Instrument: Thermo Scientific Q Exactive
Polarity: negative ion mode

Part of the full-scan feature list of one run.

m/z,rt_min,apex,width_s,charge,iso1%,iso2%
114.936,5.19,2.8e5,6,-,-,-
89.043,5.19,2.3e5,34,-,-,-
118.970,5.19,1.7e5,9,-,-,-
215.033,5.19,4.8e4,10,-,-,-
84.022,5.19,4.4e4,18,-,-,-
352.045,5.19,4.2e4,35,-,-,-
227.129,5.19,3.2e4,24,-,-,-
119.947,5.19,3.2e4,21,-,-,-
90.019,5.20,3.5e5,38,-,-,-
244.094,5.20,1.2e5,31,-,-,-
249.069,5.20,3.7e4,36,-,-,-
144.030,5.20,3.6e4,26,-,-,-
245.062,5.20,3.3e4,4,-,-,-
141.071,5.21,3.4e5,8,-,-,-
184.996,5.21,9.2e4,12,-,-,-
120.987,5.21,4.0e4,7,-,-,-
76.039,5.21,3.8e4,31,-,-,-
182.066,5.21,3.8e4,31,-,-,-
92.063,5.21,3.8e4,9,-,-,-
132.917,5.21,3.6e4,27,-,-,-
214.833,5.21,3.4e4,25,-,-,-
215.092,5.22,2.3e5,29,-,-,-
147.030,5.22,1.6e5,26,-,-,-
217.108,5.22,7.0e4,8,-,-,-
91.031,5.22,6.3e4,7,-,-,-
123.946,5.22,5.8e4,9,-,-,-
267.999,5.22,5.2e4,17,-,-,-
212.835,5.22,4.8e4,12,-,-,-
183.069,5.22,4.6e4,14,-,-,-
218.103,5.22,4.3e4,12,-,-,-
349.082,5.22,4.3e4,31,-,-,-
409.103,5.22,4.1e4,31,-,-,-
331.097,5.22,4.0e4,12,-,-,-
122.045,5.22,3.7e4,25,-,-,-
132.013,5.22,3.6e4,11,-,-,-
143.023,5.23,1.7e5,36,-,-,-
250.076,5.23,1.3e5,39,-,-,-
124.905,5.23,9.3e4,20,-,-,-
267.079,5.23,9.0e4,34,-,-,-
130.059,5.23,6.1e4,34,-,-,-
220.948,5.23,5.0e4,8,-,-,-
416.142,5.23,3.7e4,32,-,-,-
149.061,5.23,3.7e4,20,-,-,-
112.015,5.23,3.5e4,4,-,-,-
279.233,5.23,3.1e4,61,-,-,-
83.049,5.24,7.3e4,30,-,-,-
221.800,5.24,5.7e4,24,-,-,-
142.023,5.24,3.5e4,7,-,-,-
287.150,5.24,3.4e4,29,-,-,-
252.074,5.25,3.4e4,19,-,-,-
227.092,5.25,3.1e4,24,-,-,-
77.015,5.26,5.9e4,30,-,-,-
216.099,5.26,5.5e4,10,-,-,-
83.050,5.26,5.1e4,8,-,-,-
145.014,5.26,5.0e4,25,-,-,-
257.139,5.26,4.8e4,29,-,-,-
120.987,5.26,4.1e4,47,-,-,-
186.077,5.26,3.8e4,26,-,-,-
103.004,5.27,3.0e5,26,-,-,-
92.975,5.27,1.9e5,105,-,-,-
72.993,5.27,6.5e4,28,-,-,-
177.040,5.27,3.8e4,45,-,-,-
215.129,5.27,3.6e4,29,-,-,-
163.908,5.27,3.2e4,20,-,-,-
171.103,5.28,2.7e5,195,-,-,-
314.946,5.28,1.1e5,28,-,-,-
112.999,5.28,6.7e4,28,-,-,-
83.001,5.29,7.2e4,17,-,-,-
145.087,5.29,5.6e4,101,-,-,-
387.026,5.29,4.7e4,28,-,-,-
114.936,5.30,2.6e5,7,-,-,-
175.061,5.30,1.1e5,31,-,-,-
235.973,5.30,7.8e4,30,-,-,-
119.026,5.30,7.1e4,20,-,-,-
202.029,5.30,6.3e4,25,-,-,-
381.009,5.30,4.4e4,21,-,-,-
173.956,5.31,8.3e4,64,-,-,-
220.996,5.31,5.9e4,28,-,-,-
224.023,5.31,4.0e4,35,-,-,-
125.018,5.31,3.5e4,16,-,-,-
170.046,5.31,3.1e4,13,-,-,-
137.905,5.32,3.9e4,20,-,-,-
127.015,5.32,3.4e4,21,-,-,-
185.082,5.33,1.9e5,20,-,-,-
123.946,5.34,5.4e4,21,-,-,-
83.050,5.34,3.7e4,8,-,-,-
135.051,5.34,3.0e4,18,-,-,-
116.935,5.35,1.3e5,30,-,-,-
224.803,5.36,1.0e5,29,-,-,-
231.124,5.36,3.2e4,31,-,-,-
140.963,5.38,3.5e5,4,-,-,-
96.970,5.38,1.2e5,25,-,-,-
159.869,5.38,7.2e4,62,-,-,-
95.980,5.40,3.6e4,14,-,-,-
204.970,5.41,9.7e4,20,-,-,-
105.955,5.41,7.5e4,3,-,-,-
182.921,5.42,1.5e5,21,-,-,-
94.972,5.42,7.0e4,83,-,-,-
83.001,5.42,5.6e4,7,-,-,-
273.053,5.42,3.6e4,24,-,-,-
203.023,5.43,1.5e5,31,-,-,-
144.992,5.43,3.2e4,63,-,-,-
123.989,5.43,3.1e4,11,-,-,-
198.954,5.44,4.3e4,9,-,-,-
78.959,5.44,3.1e4,23,-,-,-
246.981,5.45,1.6e5,13,-,-,-
286.974,5.45,6.9e4,15,-,-,-
283.028,5.45,6.6e4,25,-,-,-
256.995,5.45,4.6e4,14,-,-,-
174.992,5.46,2.0e5,26,-,-,-
181.009,5.46,8.7e4,14,-,-,-
345.015,5.46,4.9e4,29,-,-,-
99.926,5.47,2.6e5,11,-,-,-
114.936,5.47,2.5e5,7,-,-,-
143.991,5.47,2.0e5,16,-,-,-
299.006,5.47,1.4e5,25,-,-,-
328.984,5.47,6.8e4,18,-,-,-
123.859,5.47,3.7e4,4,-,-,-
305.023,5.48,1.3e5,28,-,-,-
263.012,5.48,6.3e4,18,-,-,-
189.060,5.48,4.4e4,21,-,-,-
270.942,5.48,4.1e4,14,-,-,-
96.960,5.48,4.1e4,15,-,-,-
234.976,5.49,2.4e5,30,-,-,-
143.915,5.49,2.3e5,9,-,-,-
127.001,5.49,2.0e5,94,-,-,-
202.026,5.49,1.4e5,27,-,-,-
236.971,5.49,8.9e4,33,-,-,-
127.997,5.49,8.1e4,27,-,-,-
128.045,5.49,6.2e4,21,-,-,-
223.798,5.49,3.7e4,2,-,-,-
207.051,5.49,3.6e4,16,-,-,-
101.981,5.49,3.5e4,12,-,-,-
165.019,5.49,3.5e4,29,-,-,-
133.014,5.50,1.7e5,6,-,-,-
182.921,5.50,1.5e5,4,-,-,-
172.958,5.50,1.5e5,95,-,-,-
133.051,5.50,1.0e5,25,-,-,-
144.066,5.50,1.0e5,24,-,-,-
262.955,5.50,8.0e4,2,-,-,-
191.092,5.50,5.9e4,28,-,-,-
226.801,5.50,4.9e4,30,-,-,-
100.926,5.50,3.2e4,8,-,-,-
139.020,5.50,3.0e4,22,-,-,-
135.030,5.51,3.1e5,10,-,-,-
116.035,5.51,1.3e5,28,-,-,-
165.040,5.51,1.2e5,5,-,-,-
74.024,5.51,7.7e4,19,-,-,-
142.996,5.51,3.8e4,12,-,-,-
156.912,5.52,1.3e5,3,-,-,-
158.910,5.52,6.9e4,3,-,-,-
76.012,5.52,3.6e4,61,-,-,-
155.035,5.52,3.1e4,26,-,-,-
139.051,5.52,3.1e4,14,-,-,-
103.957,5.53,3.2e5,3,-,-,-
99.045,5.53,2.2e5,3,-,-,-
264.094,5.53,1.9e5,2,-,-,-
135.045,5.53,1.8e5,53,-,-,-
168.066,5.53,1.7e5,2,-,-,-
317.160,5.53,1.6e5,2,-,-,-
108.013,5.53,1.6e5,3,-,-,-
305.160,5.53,1.4e5,3,-,-,-
150.056,5.53,1.3e5,2,-,-,-
421.244,5.53,1.2e5,2,-,-,-
111.045,5.53,1.2e5,4,-,-,-
224.165,5.53,1.1e5,3,-,-,-
241.108,5.53,9.8e4,3,-,-,-
137.061,5.53,9.3e4,2,-,-,-
275.150,5.53,8.6e4,2,-,-,-
215.051,5.53,8.6e4,2,-,-,-
299.150,5.53,7.9e4,3,-,-,-
179.918,5.53,6.6e4,3,-,-,-
331.176,5.53,6.4e4,3,-,-,-
152.047,5.53,6.3e4,2,-,-,-
153.092,5.53,6.0e4,3,-,-,-
110.036,5.53,5.2e4,8,-,-,-
303.181,5.53,4.3e4,3,-,-,-
245.139,5.53,3.9e4,3,-,-,-
213.113,5.53,3.8e4,5,-,-,-
181.917,5.53,3.5e4,4,-,-,-
124.040,5.53,3.4e4,20,-,-,-
193.108,5.53,3.3e4,4,-,-,-
109.030,5.53,3.1e4,15,-,-,-
113.061,5.54,3.7e5,3,-,-,-
363.202,5.54,1.6e5,3,-,-,-
180.957,5.54,1.5e5,3,-,-,-
352.030,5.54,1.3e5,3,-,-,-
385.040,5.54,1.1e5,2,-,-,-
375.202,5.54,9.5e4,2,-,-,-
361.187,5.54,9.2e4,2,-,-,-
391.197,5.54,7.7e4,3,-,-,-
95.050,5.54,7.2e4,3,-,-,-
519.347,5.54,7.2e4,2,-,-,-
200.054,5.54,6.3e4,3,-,-,-
354.028,5.54,5.3e4,3,-,-,-
670.836,5.54,4.3e4,12,-,-,-
235.119,5.54,3.9e4,59,-,-,-
572.860,5.54,3.8e4,5,-,-,-
141.030,5.54,3.4e4,3,-,-,-
97.977,5.54,1.3e5,2,-,-,-
